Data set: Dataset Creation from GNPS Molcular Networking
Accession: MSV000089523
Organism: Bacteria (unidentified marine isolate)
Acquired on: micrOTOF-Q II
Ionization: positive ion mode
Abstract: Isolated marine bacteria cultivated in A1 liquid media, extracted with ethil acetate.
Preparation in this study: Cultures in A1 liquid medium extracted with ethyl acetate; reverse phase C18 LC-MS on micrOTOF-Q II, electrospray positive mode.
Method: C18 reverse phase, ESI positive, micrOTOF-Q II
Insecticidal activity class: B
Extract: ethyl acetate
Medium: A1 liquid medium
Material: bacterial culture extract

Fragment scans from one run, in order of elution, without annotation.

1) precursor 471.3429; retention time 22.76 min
469.2248; 80
468.3320; 38
454.2419; 53
452.0845; 65
436.3034; 38
435.4033; 48
434.3368; 38
430.1581; 42
430.0514; 38
429.1453; 100
427.3395; 38
419.2620; 45
403.2372; 56
379.2229; 59
372.2124; 43
370.2569; 45
363.1284; 37
361.1629; 55
337.1085; 48
327.1321; 41
306.9784; 43
291.2416; 52
282.0748; 67
281.0959; 50
279.0649; 47
272.1271; 47
270.0165; 60
267.1721; 44
261.1356; 71
134.0906; 65
133.0950; 90
122.0546; 43
117.0716; 47
110.0930; 43
103.0604; 40
102.0634; 47

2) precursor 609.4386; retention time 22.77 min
607.2213; 49
579.3806; 40
575.1332; 58
573.2061; 49
564.3386; 43
545.1977; 44
538.0385; 52
505.4388; 50
498.3223; 42
474.2607; 46
430.9048; 43
409.3471; 47
397.2362; 52
390.2875; 39
371.2471; 39
365.2565; 40
362.7841; 47
357.9507; 45
344.2344; 49
341.1839; 44
339.0128; 45
338.0185; 66
325.0224; 54
316.0876; 42
310.3011; 45
310.1879; 49
299.0926; 41
297.0084; 66
291.1247; 39
285.1393; 100
283.1820; 45
279.1600; 40
275.0717; 45
119.0409; 69
100.0290; 46
98.9188; 40

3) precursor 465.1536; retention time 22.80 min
463.3448; 6
463.1541; 10
462.3798; 5
462.3058; 4
447.2882; 6
447.1374; 14
420.3150; 5
403.3133; 4
399.0786; 6
394.3152; 6
383.0529; 7
381.3052; 5
359.2516; 6
355.0497; 4
343.2278; 4
329.1434; 4
326.1001; 5
317.2107; 4
312.1699; 4
306.2169; 4
303.1482; 5
302.1826; 4
297.0717; 40
287.3059; 5
286.0757; 15
285.0734; 100
279.2243; 5
279.0602; 14
251.0844; 4
173.0505; 8
157.0677; 4
142.1577; 4
140.0984; 5
109.0624; 8
103.0480; 5
97.0572; 5

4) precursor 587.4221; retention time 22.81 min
587.4298; 79
585.4661; 51
570.2802; 46
570.0883; 66
569.0764; 67
556.2784; 36
547.3845; 29
520.3214; 30
518.2807; 35
501.2740; 29
496.3888; 31
491.3551; 33
464.2931; 35
460.3226; 30
444.1111; 29
432.0870; 30
387.2426; 30
384.2441; 41
382.3932; 30
368.1110; 30
362.1822; 35
355.1058; 31
353.2098; 51
349.1684; 30
311.2955; 37
303.1250; 33
286.1053; 30
285.0636; 33
267.0692; 29
258.2290; 30
177.0721; 30
173.0645; 41
153.1588; 36
133.0848; 100
126.0852; 30
109.0961; 30

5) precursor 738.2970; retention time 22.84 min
736.4651; 12
736.1799; 100
735.5293; 9
735.2416; 6
721.2863; 9
720.2764; 11
718.2850; 5
690.1432; 7
678.2870; 6
595.2405; 5
539.2391; 9
538.2366; 14
520.2318; 8
497.3700; 5
459.1386; 7
454.1177; 5
453.1263; 19
452.1124; 47
440.2986; 5
440.1109; 8
398.0936; 23
383.3319; 5
357.0940; 9
356.0930; 74
353.1015; 6
329.0432; 7
328.0902; 18
314.0946; 5
312.0972; 5
307.2762; 7
281.1564; 5
279.0614; 7
201.0579; 7
173.0688; 8
110.1016; 7
105.0665; 11

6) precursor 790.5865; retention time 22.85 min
790.5834; 100
776.2109; 6
775.5159; 23
774.5690; 14
774.2198; 6
773.5632; 15
664.6783; 10
603.5728; 6
564.2303; 6
546.3336; 6
521.4647; 7
482.5869; 8
465.3329; 10
457.3240; 6
451.9968; 6
425.2117; 6
407.1858; 7
385.1417; 13
384.1288; 6
375.0825; 6
362.7849; 9
353.2044; 6
337.1193; 8
317.3807; 6
311.1158; 6
310.1929; 6
309.1902; 9
302.3741; 6
301.1754; 6
291.2170; 7
278.0795; 6
276.0877; 8
271.1052; 6
270.0234; 12
201.0645; 8
115.0679; 6

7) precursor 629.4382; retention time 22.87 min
629.4415; 20
627.4684; 20
613.4374; 15
611.3269; 11
610.3354; 11
597.1379; 11
593.4515; 26
551.4081; 10
523.6057; 10
496.2610; 13
480.1873; 11
479.1544; 11
461.2001; 11
428.3796; 11
409.3455; 18
387.2116; 11
379.9830; 12
377.1831; 13
369.2089; 16
365.2635; 11
349.1515; 11
342.3111; 10
327.1961; 19
320.2152; 12
309.2744; 13
308.2726; 10
307.2599; 100
293.1978; 11
289.2536; 12
287.2562; 13
274.2560; 11
274.1461; 13
265.1790; 16
133.0890; 17
109.0994; 13
95.0809; 15

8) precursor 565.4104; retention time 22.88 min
547.1343; 64
529.3053; 72
513.4053; 89
496.3274; 67
489.3038; 59
477.1440; 64
476.1530; 66
455.2224; 62
444.2105; 57
434.0613; 51
432.1699; 49
429.2956; 60
424.1979; 59
417.1626; 55
415.2999; 60
410.1450; 76
406.2538; 60
399.2608; 49
397.2864; 84
359.0803; 65
358.2090; 50
356.1378; 81
339.2325; 60
327.1949; 83
319.2224; 49
317.2591; 72
311.2982; 58
307.1869; 55
303.2106; 49
297.0750; 61
295.2663; 52
293.2091; 100
270.0332; 49
109.1092; 57
107.0406; 49
101.0821; 57

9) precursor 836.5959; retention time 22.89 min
836.5851; 100
825.4849; 21
821.5289; 31
820.5324; 58
819.5843; 19
798.0650; 23
703.4745; 24
645.3309; 20
633.3886; 21
624.1248; 25
577.5397; 27
574.1718; 17
564.5168; 17
530.0428; 21
511.1946; 18
486.3272; 19
471.7582; 18
444.3675; 18
433.2946; 20
413.1962; 22
395.2730; 22
378.0992; 18
373.2685; 19
351.2687; 19
339.2704; 26
336.1355; 23
335.2639; 20
329.0999; 24
319.0546; 21
316.1064; 22
313.2691; 67
297.0649; 17
251.0366; 21
222.0696; 18
127.0398; 21
104.1117; 18

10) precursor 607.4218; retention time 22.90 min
607.4153; 66
605.4028; 38
605.1585; 29
604.3488; 9
590.2814; 8
589.4025; 14
589.1842; 10
575.1205; 8
563.1666; 8
562.2372; 9
491.1707; 9
490.1382; 9
435.0956; 11
429.2909; 8
413.2930; 8
412.3358; 11
399.1909; 8
390.1463; 8
368.2091; 9
361.2389; 10
355.3351; 12
354.2222; 16
351.0638; 9
349.2732; 10
309.2551; 11
308.2620; 39
307.2621; 100
306.3454; 9
305.1082; 8
292.1809; 8
283.1383; 11
143.0965; 9
111.1331; 10
109.0941; 8
107.0552; 9
105.0682; 19

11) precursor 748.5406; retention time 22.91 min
748.5361; 100
746.4795; 8
732.5497; 11
731.5103; 15
729.3693; 5
727.4858; 7
712.2429; 4
700.4781; 4
677.1149; 5
609.1824; 5
591.3790; 7
571.2261; 5
567.1627; 5
543.3257; 8
503.3005; 6
502.2276; 4
501.3708; 5
501.2747; 6
461.1967; 5
435.2116; 4
432.1791; 4
427.2072; 7
394.1112; 4
391.0905; 4
387.1042; 5
377.2358; 6
361.3508; 4
341.2496; 4
325.1569; 4
322.1802; 7
303.0687; 4
203.0583; 4
171.1755; 5
133.0855; 5
117.0915; 5
110.0680; 5

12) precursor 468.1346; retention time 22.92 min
450.1370; 12
438.1112; 6
437.1220; 37
436.7624; 3
436.5232; 3
436.1155; 100
422.2675; 3
418.1162; 7
417.1041; 3
409.1098; 5
408.1247; 10
406.0972; 4
394.0871; 3
393.0767; 9
392.0941; 15
391.1305; 4
390.1189; 3
375.0795; 4
372.1383; 3
362.1168; 8
357.2357; 3
355.2591; 3
344.1082; 4
315.1064; 5
308.2632; 3
307.2588; 5
298.0712; 3
297.0714; 3
289.2228; 3
279.0667; 6
267.0630; 3
264.1095; 3
173.0598; 6
142.1139; 3
130.0580; 16
129.0679; 5
